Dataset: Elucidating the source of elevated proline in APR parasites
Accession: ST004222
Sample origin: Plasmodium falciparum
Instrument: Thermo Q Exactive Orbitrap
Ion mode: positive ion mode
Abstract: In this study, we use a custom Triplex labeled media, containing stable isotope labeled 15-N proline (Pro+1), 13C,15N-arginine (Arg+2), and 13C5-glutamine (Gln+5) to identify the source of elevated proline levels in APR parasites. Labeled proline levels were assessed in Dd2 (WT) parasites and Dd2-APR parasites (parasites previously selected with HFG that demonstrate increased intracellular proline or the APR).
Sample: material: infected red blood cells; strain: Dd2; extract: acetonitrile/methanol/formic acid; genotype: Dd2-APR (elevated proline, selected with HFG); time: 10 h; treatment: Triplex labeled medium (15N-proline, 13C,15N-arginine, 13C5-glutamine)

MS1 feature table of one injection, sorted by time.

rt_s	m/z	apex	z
370	261.110	1.2e5	-
371	107.070	1.6e5	-
372	256.091	1.9e5	1
373	100.112	2.0e5	-
373	100.102	1.4e5	-
373	165.114	2.7e5	-
374	214.007	1.5e5	-
374	214.101	1.2e5	-
375	111.092	1.1e5	-
375	152.107	3.4e5	1
377	98.512	4.5e5	-
377	180.990	1.6e5	-
377	138.092	1.5e5	-
377	277.176	5.3e5	1
378	285.290	1.4e5	1
378	270.106	2.1e5	1
378	265.090	1.5e5	-
378	90.977	1.3e5	-
379	74.096	4.6e5	-
379	113.964	4.2e5	-
379	139.988	4.1e5	-
379	154.990	3.3e5	-
379	172.957	3.0e5	-
379	141.984	1.9e5	-
379	97.969	1.4e5	-
379	203.931	1.3e5	-
379	305.900	1.2e5	-
380	385.379	2.6e5	-
380	200.193	1.2e5	-
380	173.079	1.4e5	-
380	102.066	1.2e5	-
381	357.348	1.2e5	-
381	156.139	1.4e5	-
381	116.107	1.2e5	-
382	303.884	1.4e5	-
382	214.007	1.2e5	-
383	293.085	6.1e5	1
383	132.102	1.1e5	-
384	138.996	7.3e5	-
384	172.957	2.2e5	-
384	141.984	1.6e5	-
384	186.981	1.2e5	-
384	520.334	2.5e5	1
384	184.145	1.8e5	-
384	136.048	1.2e5	-
385	114.066	3.7e5	-
385	87.055	2.3e5	-
385	74.096	6.9e5	1
385	329.317	1.7e5	-
387	100.079	1.1e5	-
387	158.154	1.7e5	-
388	766.575	3.9e5	1
389	205.098	4.9e5	1
389	244.075	4.1e5	1
389	770.606	2.1e5	1
389	214.173	1.1e5	-
390	772.622	2.2e5	1
390	276.102	3.6e5	1
390	758.606	2.4e5	1
390	86.951	1.2e5	-
390	87.622	2.8e5	-
391	752.559	1.1e5	1
391	768.591	4.0e5	1
391	87.734	2.0e5	-
391	290.117	1.2e5	-
391	87.398	3.7e5	-
392	87.623	5.5e5	-
392	84.507	5.6e5	-
392	87.510	1.8e5	-
392	84.506	1.8e5	-
392	84.618	1.1e5	-
392	740.559	2.2e5	1
393	87.175	1.6e5	-
393	87.397	1.2e5	-
393	124.087	5.5e5	-
393	728.560	4.2e5	1
393	86.065	1.6e5	-
394	716.560	4.7e5	1
394	760.349	2.8e5	3
394	84.731	3.5e5	-
394	751.474	1.3e5	-
395	190.395	2.1e5	-
395	82.950	1.3e5	-
395	104.107	1.2e5	-
395	84.618	5.6e5	-
395	190.144	5.0e5	-
395	718.575	2.8e5	-
395	750.515	2.3e5	-
395	770.859	2.2e5	-
395	84.843	1.2e5	-
395	714.544	2.1e5	1
395	761.046	1.9e5	1
395	770.893	1.6e5	-
395	84.060	1.2e5	-
396	726.544	2.0e5	-
396	84.283	3.6e5	-
396	84.732	2.7e5	-
396	82.951	2.1e5	-
396	189.640	1.5e5	-
396	712.528	1.1e5	-
396	81.616	6.6e5	-
396	101.072	4.6e5	-
396	424.343	2.4e5	1
396	84.060	1.4e5	-
396	719.578	1.4e5	-
396	704.560	1.4e5	-
397	77.038	2.6e5	-
397	414.358	2.6e5	1
397	138.092	1.1e5	-
397	705.562	1.1e5	-
397	81.616	2.8e5	-
397	690.545	1.7e5	-
397	81.729	6.5e5	-
397	770.568	2.8e5	1
398	750.594	2.4e5	-
398	564.360	1.6e5	-
398	730.539	8.1e5	1
398	768.552	3.4e5	-
398	81.393	3.1e5	-
398	183.640	1.8e5	-
398	81.840	1.6e5	-
398	84.060	1.5e5	-
398	760.821	1.4e5	-
398	754.537	5.2e5	1
398	769.559	4.1e5	2
398	151.097	1.3e5	-
398	719.543	1.2e5	-
398	100.103	1.2e5	-
398	81.727	2.1e5	-
399	769.054	1.1e5	-
399	159.969	3.1e5	-
399	138.996	3.1e5	-
399	80.060	1.3e5	-
400	141.959	6.0e5	-
400	742.537	3.1e5	-
400	139.988	1.6e5	-
400	720.590	4.7e5	1
400	718.539	2.8e5	-
400	113.964	1.1e5	-
400	129.134	7.6e5	-
400	157.110	2.7e5	-
400	126.119	2.1e5	-
400	704.523	1.5e5	1
400	78.503	1.1e5	-
401	261.110	1.5e5	-
401	743.541	1.3e5	-
401	171.149	5.7e5	-
401	728.522	3.8e5	1
401	157.110	3.9e5	-
401	109.092	2.9e5	-
401	393.309	1.2e5	1
401	108.086	1.2e5	-
401	137.087	2.2e5	-
401	167.090	1.2e5	-
402	217.094	2.2e5	-
402	110.098	1.7e5	-
402	77.038	2.8e5	-
402	692.523	1.1e5	1
402	413.212	1.2e5	-
402	354.076	2.3e5	1
402	109.092	2.3e5	1
402	107.070	1.6e5	-
402	156.104	1.4e5	-
404	141.959	2.8e5	-
404	77.038	2.6e5	-
405	301.285	3.6e5	-
405	124.112	1.2e5	-
407	182.082	2.9e5	1
407	165.055	1.3e5	-
407	136.076	1.3e5	-
408	406.133	2.4e5	1
408	226.045	2.1e5	1
408	100.102	1.2e5	-
409	300.885	1.2e5	-
409	80.948	1.3e5	-
410	121.966	1.4e5	-
410	146.165	5.8e5	-
410	90.977	4.6e5	-
410	292.133	3.7e5	1
410	343.296	1.7e5	1
410	239.149	1.7e5	-
410	365.278	2.2e5	1
410	130.159	1.9e5	-
412	158.964	5.2e5	-
412	173.079	1.3e5	-
412	250.178	3.6e5	1
412	123.092	2.3e5	-
412	87.055	2.1e5	-
413	132.102	5.1e5	-
413	246.091	1.4e5	-
413	164.930	1.6e5	-
413	129.139	1.3e5	-
414	90.977	4.6e5	-
415	192.160	1.8e5	-
415	158.964	5.1e5	-
416	176.066	4.9e5	1
416	86.096	7.6e5	1
418	125.000	2.0e5	-
418	678.471	2.5e5	1
419	785.654	2.3e5	1
420	787.669	2.8e5	1
420	182.985	2.0e5	-
420	150.059	1.7e5	-
421	158.964	5.1e5	-
421	228.098	1.3e5	1
423	759.638	2.5e5	1
423	90.977	4.6e5	-
423	757.623	2.0e5	1
423	130.109	2.0e5	-
423	755.605	1.3e5	1
424	146.981	4.4e5	1
424	158.964	5.8e5	1
426	650.440	4.7e5	1
426	260.124	4.1e5	-
426	132.102	6.4e5	-
427	165.114	2.4e5	1
428	729.592	7.7e5	1
428	245.223	1.2e5	-
428	753.589	4.6e5	-
428	218.920	1.3e5	-
428	672.422	1.4e5	1
429	182.985	5.3e5	-
429	751.573	2.6e5	1
429	141.959	2.5e5	-
429	139.988	1.4e5	-
429	184.986	1.2e5	-
429	717.591	3.9e5	1
429	754.593	2.4e5	-
429	104.107	5.7e5	-
429	261.132	1.5e5	-
429	217.105	1.4e5	-
430	739.573	3.0e5	1
430	78.174	2.2e5	-
430	247.145	1.3e5	-
431	158.955	3.3e5	-
431	80.727	1.9e5	-
431	80.615	1.6e5	-
431	305.158	1.6e5	-
431	80.616	5.1e5	-
431	701.560	2.5e5	-
431	85.648	2.1e5	-
431	422.882	1.1e5	-
432	141.720	1.2e5	-
432	737.360	4.6e5	-
432	726.059	4.5e5	-
432	269.126	4.4e5	-
432	771.353	3.6e5	-
432	420.886	3.5e5	-
432	668.871	4.2e5	-
432	199.991	3.7e5	-
432	430.681	3.4e5	3
432	277.098	2.2e5	-
432	78.093	2.0e5	-
432	366.307	1.8e5	-
432	498.609	1.7e5	3
432	359.593	1.6e5	-
433	225.300	8.1e5	-
433	78.094	7.5e5	-
433	413.267	3.7e5	-
433	793.545	3.6e5	1
433	107.727	3.5e5	-
433	85.649	3.1e5	-
433	90.730	2.9e5	-
433	159.941	2.6e5	-
433	70.539	2.6e5	-
433	426.604	1.8e5	-
433	124.724	1.7e5	-
433	724.545	4.5e5	-
433	703.366	3.0e5	-
433	499.194	1.9e5	-
433	218.152	5.2e5	-
433	352.898	3.1e5	-
433	237.075	2.2e5	-
433	556.860	1.8e5	-
433	296.944	3.4e5	-
433	157.995	3.1e5	-
433	488.873	2.5e5	-
433	91.400	2.1e5	-
433	624.848	1.6e5	-
434	295.943	6.9e5	-
434	80.948	3.0e5	-
434	159.942	2.9e5	-
434	220.167	2.9e5	-
434	90.556	2.3e5	-
434	176.975	1.8e5	-
434	435.292	1.8e5	-
434	225.303	6.5e5	-
434	228.619	6.2e5	-
434	218.920	4.0e5	-
434	226.911	7.8e5	-
434	226.936	7.7e5	-
434	226.970	4.3e5	-
434	362.908	3.1e5	-
434	431.007	2.5e5	-
435	269.079	2.1e5	-
435	737.860	2.0e5	-
435	433.923	1.8e5	-
435	362.742	2.3e5	-
435	226.882	2.1e5	-
435	91.399	2.0e5	-
435	90.557	1.9e5	-
435	250.051	1.6e5	-
435	90.955	6.6e5	-
435	226.937	6.6e5	-
435	689.560	2.1e5	1
435	431.013	2.1e5	-
435	363.003	1.8e5	-
436	158.958	5.5e5	-
436	90.968	4.6e5	-
436	90.985	3.1e5	-
436	158.987	4.5e5	-
436	77.038	2.4e5	-
437	226.995	1.4e5	-
437	102.128	1.5e5	-
437	698.530	4.5e5	-
438	675.544	3.0e5	1
438	765.513	2.4e5	1
438	472.902	1.2e5	-
438	305.158	1.3e5	-
438	85.649	1.1e5	-
438	158.958	2.4e5	-
438	227.021	1.1e5	-
439	226.930	1.9e5	-
439	226.923	1.9e5	-
439	261.131	1.8e5	-
439	572.333	1.8e5	-
439	550.352	1.2e5	-
440	90.986	2.2e5	-
440	101.071	2.0e5	-
440	170.097	1.2e5	-
440	275.892	1.2e5	-
440	83.060	3.4e5	-
440	253.910	1.1e5	-
441	77.038	2.3e5	-
441	226.912	2.0e5	-
441	72.081	1.7e5	-
441	440.870	1.2e5	-
442	304.895	3.0e5	-
442	162.050	5.9e5	-
442	298.025	2.2e5	-
442	100.101	1.3e5	-
442	118.086	3.3e5	1
443	77.038	2.6e5	-
443	442.051	2.5e5	-
443	374.063	1.5e5	-
443	159.018	1.2e5	-
443	510.038	3.3e5	1
443	578.026	1.4e5	-
443	90.978	4.0e5	-
443	238.088	2.2e5	-
443	169.094	1.6e5	-
443	385.199	1.2e5	-
444	157.097	1.6e5	-
444	165.114	1.7e5	-
445	132.102	3.4e5	-
446	594.837	2.4e5	-
446	730.812	1.2e5	-
447	458.862	2.6e5	-
447	662.825	1.5e5	-
447	173.079	1.5e5	-
447	322.887	7.1e5	-
447	390.875	3.5e5	-
447	172.095	3.1e5	1
447	526.850	2.6e5	-
447	118.123	2.0e5	-
447	186.912	1.5e5	-
447	436.880	1.2e5	-
447	250.178	3.5e5	1
447	300.905	2.7e5	-
447	510.834	1.4e5	-
447	148.035	1.4e5	-
447	374.859	4.1e5	-
447	442.846	2.5e5	-
447	516.800	1.3e5	-
448	306.871	4.7e5	-
448	448.812	1.5e5	-
448	352.877	1.5e5	-
448	426.830	2.6e5	-
448	182.986	6.1e5	1
448	404.848	4.8e5	-
448	141.959	3.5e5	-
448	121.966	2.2e5	-
448	159.969	2.1e5	-
448	524.807	2.0e5	-
448	138.996	1.6e5	-
448	234.957	1.3e5	-
448	546.789	1.2e5	-
449	124.938	5.2e5	-
449	502.825	4.6e5	-
449	622.784	2.9e5	-
449	106.086	2.5e5	-
449	124.087	4.5e5	-
449	150.113	4.2e5	1
449	244.897	3.2e5	-
449	217.155	2.6e5	1
449	242.114	1.5e5	-
449	137.046	1.3e5	-
449	518.800	2.6e5	-
449	322.845	1.7e5	-
449	638.759	1.6e5	-
